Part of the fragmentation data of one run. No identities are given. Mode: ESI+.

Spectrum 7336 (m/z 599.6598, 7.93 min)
```
(70.066, 26)
(84.082, 17)
(86.102, 17)
(101.074, 17)
(110.075, 26)
(114.038, 17)
(129.107, 17)
(199.112, 17)
(201.130, 17)
(266.132, 34)
(391.222, 26)
(412.250, 26)
(487.737, 34)
(488.246, 34)
(520.264, 34)
(535.209, 26)
(593.652, 26)
(599.656, 100)
```

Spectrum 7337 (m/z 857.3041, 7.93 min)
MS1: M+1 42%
```
(70.072, 4)
(72.080, 6)
(76.100, 4)
(86.099, 4)
(125.005, 4)
(141.110, 4)
(184.078, 14)
(295.110, 4)
(376.181, 4)
(406.164, 4)
(548.934, 4)
(551.097, 4)
(570.166, 4)
(581.213, 4)
(593.649, 4)
(728.194, 6)
(839.311, 10)
(857.317, 100)
```

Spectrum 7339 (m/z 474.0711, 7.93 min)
```
(97.051, 33)
(105.917, 33)
(111.071, 67)
(136.130, 33)
(182.087, 100)
(184.079, 33)
(224.072, 33)
(239.879, 33)
(259.006, 33)
(270.824, 33)
(277.959, 33)
(310.198, 29)
(311.177, 29)
(376.093, 67)
(376.712, 33)
(394.120, 33)
(441.677, 33)
(452.355, 33)
```

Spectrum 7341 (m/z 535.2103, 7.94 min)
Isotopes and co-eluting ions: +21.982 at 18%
```
(102.059, 8)
(130.053, 25)
(136.066, 24)
(148.065, 64)
(148.839, 8)
(214.086, 15)
(231.087, 8)
(241.091, 19)
(242.082, 8)
(259.108, 19)
(260.088, 15)
(277.112, 100)
(325.123, 12)
(343.122, 12)
(388.164, 8)
(406.169, 47)
(472.182, 19)
(535.204, 58)
```

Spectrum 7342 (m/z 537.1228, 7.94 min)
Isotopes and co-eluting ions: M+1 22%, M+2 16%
```
(129.068, 4)
(130.055, 6)
(136.064, 100)
(148.065, 5)
(159.063, 5)
(177.038, 17)
(261.132, 4)
(281.068, 4)
(282.065, 5)
(293.111, 10)
(335.099, 7)
(410.036, 13)
(428.058, 23)
(437.169, 33)
(438.178, 5)
(464.151, 5)
(508.017, 33)
(509.022, 5)
```

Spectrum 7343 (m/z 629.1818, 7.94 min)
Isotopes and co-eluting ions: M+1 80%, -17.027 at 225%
```
(72.081, 38)
(136.069, 56)
(177.038, 56)
(199.070, 38)
(231.055, 38)
(275.115, 38)
(297.088, 94)
(306.088, 38)
(356.068, 38)
(363.082, 56)
(409.097, 56)
(426.133, 100)
(530.993, 56)
(537.160, 56)
(538.141, 75)
(555.171, 94)
(566.206, 56)
(629.179, 56)
```

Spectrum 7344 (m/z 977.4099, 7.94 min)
```
(168.076, 5)
(184.081, 8)
(185.099, 5)
(317.966, 5)
(355.130, 8)
(366.157, 5)
(396.179, 5)
(414.184, 11)
(450.221, 8)
(469.139, 5)
(528.214, 20)
(546.227, 5)
(613.176, 5)
(614.193, 5)
(815.367, 11)
(879.188, 8)
(959.404, 8)
(977.396, 100)
```

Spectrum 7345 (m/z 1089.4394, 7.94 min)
```
(204.098, 23)
(261.091, 8)
(329.966, 15)
(366.154, 30)
(528.227, 71)
(562.230, 38)
(593.216, 8)
(603.246, 8)
(909.345, 15)
(927.360, 44)
(977.155, 15)
(977.410, 30)
(977.656, 15)
(1054.414, 15)
(1054.610, 15)
(1084.193, 30)
(1085.572, 15)
(1089.428, 100)
```

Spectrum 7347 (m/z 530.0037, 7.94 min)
```
(97.033, 75)
(136.072, 50)
(182.219, 50)
(196.190, 25)
(200.948, 25)
(203.763, 25)
(206.064, 25)
(207.127, 25)
(250.105, 100)
(278.956, 25)
(279.210, 25)
(280.910, 50)
(295.844, 25)
(296.969, 75)
(348.067, 25)
(351.055, 25)
(358.435, 25)
(376.938, 75)
```

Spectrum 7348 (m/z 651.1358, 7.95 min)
```
(70.984, 3)
(80.977, 3)
(85.023, 3)
(86.098, 3)
(87.097, 3)
(97.030, 3)
(113.874, 3)
(160.048, 3)
(177.789, 3)
(186.089, 6)
(344.034, 9)
(419.040, 6)
(522.102, 12)
(528.105, 6)
(576.077, 6)
(633.134, 9)
(634.117, 6)
(651.143, 100)
```

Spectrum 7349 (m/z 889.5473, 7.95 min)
```
(227.075, 27)
(316.130, 96)
(387.162, 100)
(486.241, 33)
(886.730, 40)
(887.085, 30)
```

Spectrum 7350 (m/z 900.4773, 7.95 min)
```
(86.101, 1)
(184.085, 1)
(227.073, 2)
(258.118, 1)
(316.125, 2)
(387.168, 4)
(704.310, 1)
(808.124, 1)
(846.486, 1)
(886.738, 1)
(887.064, 1)
(888.819, 2)
(889.150, 29)
(889.498, 100)
(889.829, 37)
(890.156, 7)
(900.488, 4)
```

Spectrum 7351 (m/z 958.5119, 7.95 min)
```
(137.974, 50)
(184.081, 100)
(226.011, 50)
(347.182, 50)
(347.837, 100)
(390.268, 50)
(428.401, 50)
(493.186, 50)
(538.294, 50)
(550.360, 50)
(594.261, 50)
(666.310, 100)
(698.341, 100)
(889.469, 100)
(900.463, 100)
(900.965, 100)
(901.163, 100)
(950.467, 100)
```

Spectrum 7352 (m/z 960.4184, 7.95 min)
```
(72.076, 6)
(86.073, 6)
(121.117, 6)
(184.079, 13)
(212.049, 6)
(242.135, 6)
(247.774, 6)
(273.935, 6)
(304.110, 6)
(362.672, 6)
(372.721, 6)
(419.129, 6)
(426.260, 6)
(613.207, 13)
(901.463, 13)
(958.477, 19)
(958.808, 13)
(960.428, 100)
```

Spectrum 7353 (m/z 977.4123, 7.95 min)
```
(157.165, 5)
(171.085, 5)
(181.102, 5)
(184.078, 5)
(204.096, 9)
(299.194, 9)
(366.160, 9)
(414.187, 14)
(450.209, 14)
(528.214, 18)
(613.197, 9)
(653.300, 9)
(815.327, 14)
(888.819, 9)
(958.530, 9)
(959.387, 9)
(960.410, 14)
(977.405, 100)
```

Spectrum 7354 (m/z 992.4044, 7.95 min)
```
(158.967, 20)
(184.074, 60)
(248.113, 20)
(294.798, 20)
(345.150, 20)
(366.146, 20)
(370.145, 20)
(396.803, 20)
(407.464, 20)
(411.155, 20)
(414.181, 20)
(429.176, 40)
(465.218, 40)
(528.211, 100)
(546.240, 40)
(901.509, 40)
(977.436, 80)
(977.827, 40)
```

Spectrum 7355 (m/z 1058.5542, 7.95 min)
```
(263.942, 10)
(264.134, 10)
(281.219, 10)
(428.436, 20)
(508.021, 20)
(613.180, 20)
(615.196, 20)
(751.318, 20)
(893.463, 29)
(893.972, 20)
(938.589, 20)
(956.273, 20)
(958.660, 20)
(992.219, 20)
(992.383, 39)
(1052.535, 20)
(1055.044, 20)
(1058.544, 100)
```

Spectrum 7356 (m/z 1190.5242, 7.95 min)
```
(184.079, 18)
(191.967, 9)
(194.928, 9)
(235.175, 9)
(238.764, 9)
(241.744, 9)
(246.255, 9)
(281.860, 9)
(365.791, 9)
(367.153, 9)
(384.934, 9)
(523.982, 18)
(1058.384, 18)
(1058.557, 27)
(1058.823, 27)
(1058.978, 18)
(1059.289, 27)
(1190.510, 100)
```

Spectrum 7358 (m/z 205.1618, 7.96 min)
```
(55.058, 24)
(56.052, 24)
(60.087, 37)
(70.068, 37)
(71.053, 49)
(72.044, 24)
(74.025, 12)
(82.065, 37)
(83.052, 61)
(84.084, 37)
(86.032, 12)
(100.080, 100)
(110.065, 61)
(114.058, 24)
(128.077, 61)
(130.129, 49)
(138.106, 12)
(143.161, 24)
```

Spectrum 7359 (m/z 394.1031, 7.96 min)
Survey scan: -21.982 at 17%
```
(84.085, 2)
(86.042, 5)
(96.042, 2)
(97.055, 46)
(112.043, 2)
(128.079, 5)
(137.066, 5)
(140.062, 2)
(154.088, 2)
(154.888, 2)
(165.058, 2)
(180.069, 5)
(182.087, 100)
(182.979, 2)
(195.069, 5)
(309.091, 5)
(314.129, 7)
(394.107, 11)
```

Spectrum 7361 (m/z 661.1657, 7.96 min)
```
(70.066, 26)
(86.102, 26)
(102.890, 13)
(120.085, 26)
(136.066, 100)
(148.068, 13)
(151.061, 13)
(156.078, 13)
(179.056, 13)
(276.149, 26)
(308.115, 38)
(322.077, 26)
(330.068, 26)
(348.089, 26)
(403.071, 26)
(410.044, 38)
(449.184, 26)
(573.870, 26)
```

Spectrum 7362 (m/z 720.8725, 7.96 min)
```
(70.067, 67)
(72.084, 33)
(86.101, 67)
(102.048, 33)
(141.105, 33)
(184.049, 33)
(223.954, 33)
(229.134, 33)
(240.217, 33)
(245.197, 33)
(292.104, 33)
(344.712, 33)
(367.126, 33)
(396.185, 33)
(502.263, 67)
(514.934, 67)
(711.869, 67)
(720.866, 100)
```

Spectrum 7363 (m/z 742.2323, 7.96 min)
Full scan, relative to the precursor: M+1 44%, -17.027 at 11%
```
(44.050, 11)
(70.065, 11)
(72.083, 17)
(84.045, 17)
(101.075, 11)
(227.077, 11)
(312.132, 11)
(323.175, 11)
(355.082, 17)
(429.225, 17)
(484.140, 36)
(538.151, 11)
(545.968, 11)
(554.307, 11)
(595.176, 17)
(613.176, 77)
(724.240, 17)
(742.239, 100)
```

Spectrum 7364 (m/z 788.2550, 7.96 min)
```
(86.097, 50)
(184.078, 25)
(204.096, 75)
(205.099, 25)
(215.103, 25)
(219.078, 25)
(222.107, 50)
(243.037, 100)
(314.181, 25)
(316.160, 50)
(336.271, 25)
(384.171, 50)
(405.094, 75)
(410.047, 50)
(613.190, 50)
(622.058, 50)
(742.247, 50)
(770.242, 50)
```

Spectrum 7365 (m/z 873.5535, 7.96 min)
```
(70.067, 33)
(72.083, 67)
(86.099, 67)
(148.063, 33)
(184.080, 33)
(185.072, 33)
(189.869, 33)
(243.037, 33)
(266.125, 33)
(315.860, 33)
(366.168, 33)
(390.771, 33)
(459.718, 33)
(479.143, 33)
(542.110, 33)
(554.159, 33)
(815.103, 67)
(855.231, 100)
```

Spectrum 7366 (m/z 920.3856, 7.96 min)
```
(204.088, 11)
(211.953, 5)
(222.828, 5)
(294.186, 5)
(366.165, 11)
(393.172, 16)
(525.863, 11)
(528.208, 16)
(709.078, 16)
(755.755, 16)
(756.091, 11)
(756.756, 11)
(758.345, 11)
(873.277, 11)
(873.543, 21)
(873.804, 11)
(900.430, 11)
(920.380, 100)
```

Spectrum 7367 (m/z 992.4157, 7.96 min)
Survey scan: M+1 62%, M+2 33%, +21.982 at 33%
```
(138.063, 3)
(184.087, 3)
(237.237, 3)
(274.165, 3)
(277.154, 3)
(304.203, 3)
(370.129, 7)
(429.179, 7)
(465.200, 10)
(528.202, 14)
(536.327, 3)
(546.234, 3)
(557.684, 3)
(613.190, 3)
(830.372, 7)
(920.398, 10)
(920.500, 7)
(992.419, 100)
```

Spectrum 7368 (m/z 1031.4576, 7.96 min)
```
(68.909, 20)
(184.076, 20)
(356.026, 20)
(375.292, 20)
(390.096, 20)
(428.059, 80)
(465.194, 20)
(528.170, 20)
(535.380, 20)
(555.890, 20)
(558.318, 20)
(606.288, 20)
(611.170, 20)
(613.194, 20)
(657.196, 20)
(670.117, 20)
(992.392, 100)
(992.552, 40)
```

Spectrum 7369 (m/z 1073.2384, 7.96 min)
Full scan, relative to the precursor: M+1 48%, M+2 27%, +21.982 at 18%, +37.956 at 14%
```
(45.985, 2)
(184.080, 2)
(225.078, 2)
(306.079, 2)
(330.020, 2)
(336.016, 2)
(355.416, 2)
(394.009, 2)
(437.170, 4)
(464.161, 2)
(498.723, 2)
(566.186, 6)
(646.189, 8)
(944.191, 6)
(1031.418, 6)
(1053.625, 4)
(1055.200, 4)
(1073.254, 100)
```

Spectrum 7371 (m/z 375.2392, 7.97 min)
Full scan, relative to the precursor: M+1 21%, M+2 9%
```
(58.069, 3)
(60.082, 7)
(82.069, 7)
(84.086, 7)
(85.057, 3)
(100.080, 39)
(102.057, 3)
(112.085, 3)
(117.107, 17)
(127.090, 10)
(129.108, 7)
(139.099, 3)
(152.076, 7)
(169.103, 17)
(197.126, 7)
(228.178, 17)
(246.193, 10)
(375.238, 100)
```

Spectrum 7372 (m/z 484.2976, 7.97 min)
```
(84.082, 9)
(86.102, 4)
(100.077, 4)
(117.105, 9)
(130.054, 9)
(131.052, 4)
(150.095, 4)
(177.040, 13)
(184.083, 9)
(209.012, 9)
(211.021, 9)
(231.044, 13)
(235.024, 13)
(351.255, 13)
(355.087, 28)
(375.254, 17)
(454.543, 9)
(484.291, 100)
```

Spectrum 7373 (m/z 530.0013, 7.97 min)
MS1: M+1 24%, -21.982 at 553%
```
(70.057, 20)
(97.030, 100)
(130.089, 20)
(131.025, 20)
(132.830, 20)
(136.066, 60)
(152.061, 20)
(184.085, 40)
(185.074, 20)
(200.936, 20)
(204.090, 20)
(206.061, 60)
(250.105, 40)
(280.908, 60)
(296.962, 60)
(376.939, 100)
(450.009, 40)
(484.310, 100)
```

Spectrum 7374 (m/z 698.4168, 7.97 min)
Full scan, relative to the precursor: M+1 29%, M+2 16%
```
(44.053, 4)
(61.914, 4)
(86.094, 4)
(102.041, 4)
(104.098, 4)
(126.147, 4)
(146.097, 4)
(184.082, 4)
(195.124, 4)
(285.781, 4)
(295.112, 4)
(308.108, 4)
(310.203, 7)
(407.255, 7)
(476.265, 7)
(504.306, 63)
(601.374, 7)
(698.412, 100)
```

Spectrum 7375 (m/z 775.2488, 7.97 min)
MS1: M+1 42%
```
(70.068, 32)
(84.045, 16)
(86.099, 16)
(120.088, 16)
(131.175, 16)
(138.063, 16)
(183.152, 16)
(184.076, 32)
(274.105, 32)
(421.106, 32)
(484.143, 49)
(504.303, 65)
(550.150, 32)
(646.203, 32)
(677.062, 32)
(698.408, 81)
(757.223, 97)
(775.242, 100)
```

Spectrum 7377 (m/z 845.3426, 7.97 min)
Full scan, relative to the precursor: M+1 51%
```
(70.065, 1)
(84.046, 1)
(86.098, 3)
(136.066, 1)
(155.945, 1)
(180.095, 100)
(181.903, 1)
(184.070, 1)
(203.954, 1)
(208.785, 1)
(231.117, 3)
(274.072, 1)
(290.148, 1)
(583.318, 3)
(775.395, 3)
(814.774, 3)
(815.123, 5)
(845.354, 8)
```

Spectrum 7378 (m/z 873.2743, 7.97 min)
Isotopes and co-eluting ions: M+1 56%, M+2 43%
```
(86.101, 34)
(177.053, 17)
(180.099, 50)
(184.083, 34)
(231.038, 17)
(284.111, 17)
(295.269, 17)
(304.936, 17)
(669.183, 34)
(677.124, 34)
(723.226, 34)
(744.251, 50)
(780.220, 34)
(798.243, 100)
(845.220, 34)
(845.359, 34)
(855.247, 34)
(870.571, 34)
```

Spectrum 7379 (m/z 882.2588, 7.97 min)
```
(70.067, 24)
(184.083, 12)
(211.117, 12)
(247.874, 12)
(263.148, 12)
(351.174, 12)
(421.137, 12)
(475.051, 12)
(484.152, 12)
(550.156, 24)
(680.211, 24)
(738.202, 24)
(755.245, 61)
(798.255, 37)
(838.288, 24)
(873.256, 49)
(873.559, 100)
(873.804, 24)
```

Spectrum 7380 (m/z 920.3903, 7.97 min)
```
(177.854, 50)
(184.074, 50)
(204.090, 100)
(224.105, 50)
(251.237, 50)
(307.100, 50)
(341.783, 50)
(343.213, 50)
(350.153, 50)
(366.141, 50)
(387.904, 100)
(393.170, 100)
(484.143, 50)
(528.205, 100)
(755.422, 100)
(756.068, 100)
(849.978, 100)
(873.680, 100)
```

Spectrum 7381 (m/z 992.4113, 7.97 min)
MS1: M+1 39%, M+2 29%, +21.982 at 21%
```
(150.154, 2)
(184.078, 2)
(204.092, 8)
(213.079, 2)
(262.064, 2)
(327.141, 2)
(345.145, 2)
(366.157, 4)
(465.209, 8)
(526.798, 2)
(528.215, 10)
(725.829, 4)
(830.372, 4)
(896.205, 4)
(920.389, 4)
(974.407, 4)
(988.465, 4)
(992.406, 100)
```

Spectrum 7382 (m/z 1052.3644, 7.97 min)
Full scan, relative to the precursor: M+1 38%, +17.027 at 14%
```
(180.097, 100)
(184.082, 9)
(191.214, 4)
(463.803, 4)
(528.228, 4)
(569.833, 4)
(617.188, 4)
(835.182, 4)
(856.110, 4)
(873.294, 28)
(874.943, 4)
(892.427, 4)
(919.852, 4)
(920.129, 4)
(920.632, 4)
(922.535, 4)
(992.415, 46)
(1052.376, 63)
```

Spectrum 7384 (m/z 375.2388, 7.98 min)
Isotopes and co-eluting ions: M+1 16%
```
(58.068, 5)
(60.083, 5)
(82.066, 3)
(84.085, 3)
(100.079, 51)
(102.061, 2)
(110.066, 2)
(117.103, 20)
(127.093, 7)
(129.110, 2)
(141.105, 2)
(152.075, 2)
(169.107, 28)
(187.118, 8)
(228.182, 21)
(246.191, 13)
(316.170, 3)
(375.238, 100)
```

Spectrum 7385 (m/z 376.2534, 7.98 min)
```
(58.069, 8)
(60.082, 17)
(61.085, 8)
(70.066, 8)
(82.067, 8)
(85.084, 8)
(100.080, 100)
(101.082, 43)
(117.108, 32)
(118.112, 13)
(127.086, 13)
(129.103, 8)
(169.103, 38)
(170.104, 31)
(187.116, 13)
(228.176, 35)
(229.179, 29)
(247.193, 17)
```

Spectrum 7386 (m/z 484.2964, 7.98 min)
```
(84.086, 2)
(95.077, 2)
(100.083, 2)
(116.052, 2)
(118.109, 2)
(128.096, 2)
(131.047, 5)
(162.028, 5)
(170.119, 2)
(177.042, 5)
(179.044, 2)
(184.078, 5)
(231.057, 7)
(351.250, 7)
(355.087, 9)
(376.243, 12)
(465.961, 5)
(484.300, 100)
```

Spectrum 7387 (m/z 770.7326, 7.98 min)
```
(70.067, 21)
(86.106, 14)
(120.079, 35)
(177.042, 14)
(200.140, 7)
(227.118, 14)
(276.149, 14)
(367.158, 14)
(449.199, 28)
(484.313, 28)
(514.934, 80)
(515.275, 100)
(548.272, 21)
(594.343, 21)
(658.869, 21)
(673.114, 28)
(723.373, 21)
(738.056, 14)
```

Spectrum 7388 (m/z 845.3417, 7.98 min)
```
(180.093, 100)
(268.899, 2)
(312.048, 2)
(348.826, 2)
(428.058, 2)
(437.052, 2)
(440.771, 2)
(509.254, 4)
(514.934, 6)
(515.272, 4)
(568.827, 4)
(659.348, 4)
(723.358, 4)
(741.642, 4)
(768.963, 4)
(771.904, 4)
(815.427, 4)
(845.354, 10)
```

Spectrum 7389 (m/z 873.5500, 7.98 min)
```
(169.103, 1)
(176.875, 1)
(180.093, 3)
(180.888, 1)
(186.058, 1)
(300.121, 3)
(316.745, 1)
(367.161, 3)
(388.131, 3)
(499.306, 3)
(680.305, 3)
(723.226, 3)
(767.732, 4)
(767.895, 4)
(768.242, 3)
(798.246, 4)
(845.195, 3)
(873.551, 100)
```

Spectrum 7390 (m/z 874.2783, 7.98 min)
```
(204.092, 13)
(308.100, 26)
(327.166, 13)
(343.171, 13)
(367.145, 13)
(400.175, 13)
(428.044, 13)
(484.133, 13)
(494.760, 13)
(530.293, 13)
(544.681, 13)
(569.347, 13)
(624.331, 13)
(628.010, 13)
(724.213, 26)
(799.235, 26)
(871.865, 26)
(874.274, 100)
```

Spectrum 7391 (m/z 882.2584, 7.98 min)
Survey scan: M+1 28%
```
(86.097, 33)
(180.784, 17)
(184.078, 33)
(184.196, 17)
(334.775, 17)
(421.080, 17)
(449.965, 17)
(550.133, 33)
(686.128, 33)
(755.225, 89)
(803.429, 33)
(838.271, 33)
(873.563, 33)
(873.812, 33)
(874.132, 83)
(874.290, 50)
(874.535, 100)
(882.266, 50)
```

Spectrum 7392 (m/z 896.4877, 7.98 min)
```
(41.965, 11)
(70.067, 11)
(176.158, 11)
(184.081, 11)
(239.875, 11)
(324.166, 11)
(326.882, 11)
(333.124, 11)
(354.838, 11)
(456.802, 11)
(486.883, 11)
(495.160, 11)
(518.409, 11)
(545.416, 11)
(562.050, 11)
(770.089, 21)
(808.092, 21)
(896.491, 100)
```

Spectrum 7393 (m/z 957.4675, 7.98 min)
```
(246.169, 25)
(282.871, 25)
(332.816, 25)
(409.993, 25)
(437.525, 25)
(519.245, 50)
(784.390, 50)
(827.904, 50)
(840.429, 50)
(845.407, 50)
(896.478, 100)
(896.827, 75)
(913.435, 100)
(914.442, 50)
(915.415, 50)
(938.508, 50)
(951.780, 75)
(952.132, 50)
```

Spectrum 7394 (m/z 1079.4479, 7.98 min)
```
(103.919, 50)
(184.078, 100)
(187.053, 50)
(216.234, 50)
(234.152, 50)
(242.157, 50)
(367.153, 50)
(402.002, 50)
(516.213, 50)
(523.741, 50)
(552.231, 100)
(600.106, 50)
(613.173, 50)
(660.063, 50)
(741.714, 100)
(957.299, 100)
(1043.468, 100)
(1062.077, 100)
```

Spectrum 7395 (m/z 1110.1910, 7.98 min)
```
(288.259, 1)
(340.653, 1)
(349.107, 1)
(356.216, 1)
(367.153, 1)
(372.141, 1)
(486.793, 1)
(506.669, 1)
(611.893, 1)
(670.368, 1)
(851.818, 3)
(955.660, 3)
(1079.437, 4)
(1079.635, 3)
(1107.014, 3)
(1107.229, 3)
(1108.085, 3)
(1110.191, 100)
```

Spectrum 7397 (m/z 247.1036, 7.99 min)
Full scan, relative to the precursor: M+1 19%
```
(41.041, 1)
(57.034, 1)
(70.030, 1)
(83.039, 1)
(84.051, 4)
(94.043, 1)
(112.046, 2)
(119.040, 5)
(121.051, 2)
(136.067, 100)
(148.070, 11)
(149.081, 2)
(174.085, 2)
(176.065, 2)
(190.079, 2)
(202.089, 4)
(229.092, 4)
(230.077, 4)
```

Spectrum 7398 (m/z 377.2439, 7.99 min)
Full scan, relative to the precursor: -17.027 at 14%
```
(58.065, 11)
(60.083, 5)
(82.065, 5)
(84.084, 11)
(85.049, 5)
(100.079, 22)
(101.081, 5)
(102.085, 11)
(110.060, 5)
(117.105, 16)
(136.066, 39)
(169.103, 11)
(171.112, 11)
(229.183, 11)
(230.186, 16)
(248.199, 22)
(318.162, 22)
(377.247, 100)
```

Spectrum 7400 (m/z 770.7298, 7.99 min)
```
(84.084, 100)
(86.097, 60)
(120.088, 60)
(129.105, 60)
(130.084, 45)
(253.175, 45)
(276.147, 45)
(437.269, 45)
(449.211, 45)
(470.330, 60)
(514.950, 45)
(515.275, 45)
(548.282, 45)
(555.333, 45)
(581.385, 45)
(599.383, 45)
(616.424, 45)
(673.103, 45)
```

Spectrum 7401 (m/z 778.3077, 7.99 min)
```
(70.066, 67)
(72.084, 67)
(84.081, 67)
(86.098, 100)
(129.106, 67)
(200.106, 67)
(215.111, 33)
(216.101, 33)
(226.085, 33)
(249.126, 67)
(484.186, 67)
(515.259, 67)
(631.268, 67)
(671.387, 67)
(716.394, 67)
(737.751, 67)
(760.246, 67)
(770.425, 67)
```

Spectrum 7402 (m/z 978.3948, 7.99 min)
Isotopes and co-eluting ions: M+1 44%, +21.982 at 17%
```
(184.080, 4)
(204.092, 6)
(212.831, 2)
(231.068, 2)
(309.896, 2)
(326.097, 2)
(366.160, 4)
(397.159, 2)
(414.436, 2)
(415.166, 4)
(451.182, 8)
(488.233, 4)
(528.202, 14)
(630.897, 4)
(731.299, 4)
(778.313, 4)
(816.343, 11)
(978.381, 100)
```

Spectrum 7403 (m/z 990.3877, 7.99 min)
```
(177.193, 7)
(184.074, 7)
(222.151, 7)
(258.712, 7)
(366.149, 7)
(379.278, 7)
(451.197, 7)
(487.159, 7)
(513.761, 7)
(528.208, 7)
(586.622, 7)
(612.237, 7)
(931.829, 14)
(932.177, 14)
(978.249, 14)
(978.381, 44)
(983.183, 14)
(990.379, 100)
```

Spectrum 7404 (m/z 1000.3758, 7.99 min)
```
(48.966, 8)
(55.897, 8)
(121.048, 8)
(184.083, 8)
(188.115, 8)
(323.059, 8)
(359.979, 8)
(365.437, 8)
(512.370, 8)
(545.781, 8)
(610.774, 8)
(700.404, 8)
(722.466, 8)
(736.801, 8)
(990.348, 16)
(990.489, 16)
(991.480, 16)
(1000.386, 100)
```

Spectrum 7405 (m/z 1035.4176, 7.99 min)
```
(184.080, 12)
(197.851, 6)
(201.219, 6)
(204.090, 6)
(220.802, 6)
(226.102, 6)
(231.153, 6)
(237.203, 6)
(263.953, 6)
(528.227, 12)
(770.179, 12)
(873.355, 12)
(938.508, 12)
(989.892, 12)
(999.870, 12)
(1000.204, 23)
(1000.381, 17)
(1035.403, 100)
```

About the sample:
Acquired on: ABI Sciex 6600 TripleTOF
This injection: run type: pooled QC; material: Breast cancer cells; chromatography: Reversed phase; ACQUITY UPLC BEH Amide (100 x 2.1mm,1.7um); sample source: MCF-7 cell; treatment: quality control
Dataset: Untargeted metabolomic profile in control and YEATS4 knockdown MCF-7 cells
